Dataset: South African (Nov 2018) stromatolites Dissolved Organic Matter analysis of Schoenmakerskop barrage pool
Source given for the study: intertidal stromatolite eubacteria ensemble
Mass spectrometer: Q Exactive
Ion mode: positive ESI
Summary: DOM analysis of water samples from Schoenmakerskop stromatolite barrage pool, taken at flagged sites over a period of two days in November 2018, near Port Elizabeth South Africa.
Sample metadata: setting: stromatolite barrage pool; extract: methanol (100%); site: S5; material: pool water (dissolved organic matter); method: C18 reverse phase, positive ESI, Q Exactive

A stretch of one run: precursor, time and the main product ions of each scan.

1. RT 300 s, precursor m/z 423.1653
# | mass/charge | relative abundance
1 | 107.085 | 3617
2 | 109.065 | 4399
3 | 121.065 | 2856
4 | 123.081 | 3097
5 | 135.080 | 3932
6 | 145.101 | 2927
7 | 159.081 | 3278
8 | 161.096 | 3384
9 | 163.075 | 3663
10 | 171.116 | 2879
11 | 173.096 | 2968
12 | 177.091 | 3138
13 | 187.112 | 3569
14 | 189.090 | 3437
15 | 199.112 | 2963
16 | 241.123 | 3316
17 | 255.139 | 2834
18 | 257.117 | 3156
19 | 271.133 | 4028
20 | 297.149 | 2930
21 | 299.128 | 4716
22 | 313.143 | 4282
23 | 317.138 | 2971
24 | 323.128 | 2877
25 | 331.154 | 3475
26 | 341.139 | 4455
27 | 345.134 | 2960
28 | 359.149 | 6763
29 | 369.132 | 3902
30 | 377.162 | 5758
31 | 387.140 | 6748
32 | 387.182 | 3123
33 | 388.141 | 3435
34 | 405.156 | 10000
35 | 405.206 | 4401
36 | 406.151 | 3300

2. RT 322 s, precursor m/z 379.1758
# | mass/charge | relative abundance
1 | 107.085 | 1036
2 | 109.065 | 1299
3 | 119.086 | 1125
4 | 123.081 | 1272
5 | 145.101 | 1097
6 | 157.101 | 1097
7 | 161.096 | 1193
8 | 171.117 | 1041
9 | 173.096 | 1147
10 | 175.112 | 1089
11 | 187.112 | 1089
12 | 189.127 | 1035
13 | 213.127 | 1092
14 | 225.128 | 1140
15 | 227.143 | 1209
16 | 229.122 | 1099
17 | 243.138 | 1042
18 | 255.141 | 1525
19 | 269.153 | 1192
20 | 271.133 | 1786
21 | 273.113 | 1108
22 | 283.133 | 1172
23 | 287.129 | 1162
24 | 297.113 | 1256
25 | 297.149 | 2028
26 | 301.144 | 1136
27 | 315.123 | 1765
28 | 315.160 | 2869
29 | 317.138 | 1068
30 | 333.134 | 1390
31 | 333.170 | 1683
32 | 343.117 | 1305
33 | 343.155 | 2427
34 | 361.128 | 3589
35 | 361.167 | 3726
36 | 379.181 | 10000

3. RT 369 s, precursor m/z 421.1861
# | mass/charge | relative abundance
1 | 93.070 | 2725
2 | 95.086 | 2590
3 | 107.086 | 3572
4 | 109.065 | 3286
5 | 121.101 | 2654
6 | 123.081 | 3516
7 | 133.101 | 2617
8 | 135.080 | 3657
9 | 137.060 | 2610
10 | 145.101 | 2976
11 | 149.096 | 3013
12 | 151.075 | 3542
13 | 161.096 | 3528
14 | 163.075 | 2664
15 | 177.091 | 2637
16 | 187.112 | 2964
17 | 189.091 | 2690
18 | 215.107 | 2710
19 | 225.127 | 3047
20 | 229.123 | 2671
21 | 255.139 | 2742
22 | 297.149 | 3359
23 | 311.164 | 3879
24 | 315.159 | 3455
25 | 339.159 | 3967
26 | 343.154 | 2859
27 | 357.170 | 6411
28 | 361.165 | 2646
29 | 368.194 | 3213
30 | 375.181 | 4441
31 | 385.165 | 5645
32 | 386.205 | 8887
33 | 403.176 | 9019
34 | 404.178 | 2915
35 | 404.221 | 4690
36 | 421.180 | 10000

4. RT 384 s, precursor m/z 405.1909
# | mass/charge | relative abundance
1 | 84.081 | 2034
2 | 93.070 | 1954
3 | 95.086 | 2107
4 | 107.085 | 2357
5 | 109.065 | 2314
6 | 119.086 | 2203
7 | 121.101 | 2045
8 | 123.080 | 2458
9 | 126.091 | 2966
10 | 135.080 | 2185
11 | 145.101 | 2009
12 | 149.096 | 2209
13 | 161.096 | 2568
14 | 163.112 | 1937
15 | 173.096 | 2424
16 | 177.092 | 1971
17 | 187.112 | 2118
18 | 189.091 | 1962
19 | 229.122 | 2004
20 | 235.097 | 6040
21 | 281.154 | 2776
22 | 295.169 | 1951
23 | 299.164 | 2357
24 | 313.180 | 2205
25 | 323.165 | 2263
26 | 327.159 | 2340
27 | 341.139 | 2639
28 | 341.175 | 4346
29 | 345.171 | 2015
30 | 359.145 | 2228
31 | 359.188 | 3499
32 | 369.171 | 4421
33 | 387.143 | 2891
34 | 387.185 | 6133
35 | 388.184 | 2620
36 | 405.190 | 10000

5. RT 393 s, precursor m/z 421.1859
# | mass/charge | relative abundance
1 | 93.070 | 3655
2 | 95.049 | 3303
3 | 95.085 | 3708
4 | 105.070 | 3259
5 | 107.085 | 4429
6 | 109.065 | 4468
7 | 119.086 | 4304
8 | 121.101 | 3428
9 | 123.080 | 5483
10 | 133.101 | 4097
11 | 135.080 | 4832
12 | 137.096 | 3345
13 | 145.101 | 4739
14 | 149.096 | 3635
15 | 157.101 | 3357
16 | 159.117 | 3875
17 | 161.096 | 4443
18 | 171.117 | 3218
19 | 173.096 | 3730
20 | 187.112 | 3186
21 | 189.091 | 3894
22 | 199.111 | 3293
23 | 203.106 | 3369
24 | 213.127 | 3423
25 | 269.154 | 3701
26 | 297.148 | 4099
27 | 311.164 | 3293
28 | 339.158 | 4673
29 | 339.197 | 3250
30 | 357.169 | 6157
31 | 375.180 | 4326
32 | 385.161 | 5830
33 | 385.205 | 3435
34 | 386.165 | 4346
35 | 403.172 | 10000
36 | 404.171 | 3999

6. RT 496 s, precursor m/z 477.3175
# | mass/charge | relative abundance
1 | 81.070 | 4736
2 | 93.070 | 4785
3 | 95.049 | 3555
4 | 95.086 | 5884
5 | 97.065 | 3352
6 | 105.070 | 4036
7 | 107.086 | 6636
8 | 109.065 | 4697
9 | 109.101 | 5986
10 | 119.086 | 5972
11 | 121.065 | 3481
12 | 121.101 | 6401
13 | 123.080 | 4756
14 | 125.096 | 3208
15 | 130.050 | 5498
16 | 133.101 | 5078
17 | 135.081 | 4360
18 | 137.096 | 3474
19 | 145.101 | 5610
20 | 147.117 | 4094
21 | 148.060 | 8027
22 | 149.096 | 4797
23 | 157.101 | 4187
24 | 159.117 | 4678
25 | 161.096 | 4509
26 | 163.112 | 3875
27 | 165.091 | 3755
28 | 173.096 | 3279
29 | 175.112 | 3938
30 | 177.091 | 3293
31 | 189.127 | 3457
32 | 312.254 | 3518
33 | 441.222 | 3181
34 | 442.236 | 3184
35 | 460.248 | 3276
36 | 477.317 | 10000

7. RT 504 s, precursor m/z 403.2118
# | mass/charge | relative abundance
1 | 81.070 | 4933
2 | 85.065 | 3332
3 | 93.070 | 4975
4 | 95.049 | 4190
5 | 95.086 | 6890
6 | 97.065 | 3369
7 | 99.044 | 3453
8 | 105.070 | 4019
9 | 107.086 | 7385
10 | 109.065 | 5855
11 | 109.101 | 5711
12 | 119.086 | 6474
13 | 121.101 | 6040
14 | 123.081 | 5073
15 | 133.101 | 5939
16 | 135.080 | 4716
17 | 137.096 | 3330
18 | 145.101 | 5200
19 | 147.117 | 3521
20 | 149.096 | 4255
21 | 157.101 | 4336
22 | 159.117 | 5332
23 | 163.112 | 3271
24 | 171.117 | 3929
25 | 173.096 | 3431
26 | 175.112 | 3656
27 | 189.128 | 3442
28 | 215.106 | 3164
29 | 217.122 | 3161
30 | 321.185 | 4044
31 | 325.180 | 3645
32 | 339.196 | 6046
33 | 357.208 | 4471
34 | 367.189 | 5169
35 | 385.163 | 3344
36 | 385.203 | 10000

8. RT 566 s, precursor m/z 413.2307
# | mass/charge | relative abundance
1 | 81.070 | 7754
2 | 93.070 | 7138
3 | 95.049 | 5089
4 | 95.086 | 9543
5 | 99.044 | 4553
6 | 105.070 | 6694
7 | 107.086 | 8636
8 | 109.065 | 6098
9 | 109.101 | 8782
10 | 111.081 | 4689
11 | 119.086 | 9416
12 | 121.101 | 7665
13 | 123.080 | 6041
14 | 131.086 | 5143
15 | 133.101 | 8001
16 | 135.081 | 5590
17 | 137.096 | 4359
18 | 143.010 | 5520
19 | 145.101 | 8737
20 | 147.117 | 5092
21 | 149.096 | 6069
22 | 157.101 | 6202
23 | 159.117 | 8382
24 | 161.096 | 5346
25 | 163.112 | 4838
26 | 171.117 | 4851
27 | 173.096 | 4483
28 | 173.132 | 4385
29 | 187.112 | 4448
30 | 199.073 | 4775
31 | 213.164 | 5292
32 | 243.099 | 10000
33 | 310.274 | 7538
34 | 343.188 | 5098
35 | 367.228 | 4457
36 | 395.225 | 9975

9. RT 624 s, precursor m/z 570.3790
# | mass/charge | relative abundance
1 | 81.070 | 8301
2 | 85.065 | 6035
3 | 91.054 | 4051
4 | 93.070 | 7160
5 | 95.049 | 5825
6 | 95.086 | 9649
7 | 97.065 | 7118
8 | 99.044 | 4206
9 | 105.070 | 4398
10 | 107.085 | 10000
11 | 109.065 | 7166
12 | 109.101 | 7160
13 | 119.085 | 6455
14 | 121.101 | 6578
15 | 123.081 | 4405
16 | 123.117 | 3559
17 | 125.060 | 3748
18 | 125.096 | 5626
19 | 131.086 | 5973
20 | 133.101 | 8116
21 | 135.081 | 3545
22 | 135.117 | 3614
23 | 145.101 | 6517
24 | 147.117 | 5536
25 | 149.096 | 5781
26 | 151.112 | 3697
27 | 157.102 | 3827
28 | 159.117 | 4543
29 | 161.097 | 4464
30 | 161.133 | 3876
31 | 173.097 | 3600
32 | 184.073 | 7160
33 | 185.133 | 3745
34 | 199.170 | 3721
35 | 221.117 | 7311
36 | 236.150 | 6716
